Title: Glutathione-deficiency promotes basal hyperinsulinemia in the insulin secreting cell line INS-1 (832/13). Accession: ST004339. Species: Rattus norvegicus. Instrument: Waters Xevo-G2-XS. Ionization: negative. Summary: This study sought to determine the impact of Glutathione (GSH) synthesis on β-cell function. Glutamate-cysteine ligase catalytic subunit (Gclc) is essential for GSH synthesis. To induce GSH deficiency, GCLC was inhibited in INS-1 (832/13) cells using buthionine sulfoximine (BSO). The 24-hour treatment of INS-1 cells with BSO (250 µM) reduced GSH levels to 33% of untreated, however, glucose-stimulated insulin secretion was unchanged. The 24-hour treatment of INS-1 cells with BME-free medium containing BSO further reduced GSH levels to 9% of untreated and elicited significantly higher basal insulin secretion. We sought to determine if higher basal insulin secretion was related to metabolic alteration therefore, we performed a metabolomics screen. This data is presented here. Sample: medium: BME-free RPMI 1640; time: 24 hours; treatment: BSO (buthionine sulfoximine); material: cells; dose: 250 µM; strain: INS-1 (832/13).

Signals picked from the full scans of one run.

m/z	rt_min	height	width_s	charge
365.081	5.98	9.9e3	3	-
583.195	5.98	6.8e3	3	1
118.049	5.98	4.8e4	6	1
379.123	5.98	1.7e4	3	1
469.153	5.98	1.5e4	3	1
232.082	5.98	9.7e3	4	-
275.049	5.98	9.3e3	3	-
251.039	5.98	8.0e3	1	-
188.044	5.98	7.4e3	3	-
892.215	5.98	6.7e3	3	1
445.600	5.99	2.7e4	3	2
166.061	5.99	1.5e4	3	-
214.071	5.99	1.4e4	53	-
107.047	5.99	1.2e4	3	1
355.111	5.99	1.0e4	2	1
418.101	5.99	5.2e3	3	-
248.063	5.99	1.3e4	3	-
547.784	5.99	7.4e3	4	2
334.113	6.00	3.3e4	3	1
282.065	6.00	1.4e4	8	-
288.091	6.00	7.2e3	4	-
322.111	6.00	3.8e4	2	-
433.192	6.00	1.8e4	3	1
377.058	6.00	7.5e3	4	-
161.044	6.01	1.2e4	2	-
167.064	6.01	5.3e3	2	-
299.099	6.01	2.2e4	4	-
286.103	6.01	1.6e4	2	-
539.166	6.01	7.6e3	3	1
299.096	6.02	2.3e4	3	-
258.069	6.02	8.1e3	4	-
293.089	6.02	5.5e3	3	-
383.111	6.02	2.3e4	4	1
245.076	6.02	1.5e4	3	-
937.374	6.02	9.2e3	3	1
258.072	6.02	8.3e3	4	-
253.009	6.02	7.2e3	5	-
447.175	6.02	5.6e3	3	-
1194.480	6.02	5.3e3	3	1
197.021	6.03	6.2e4	3	1
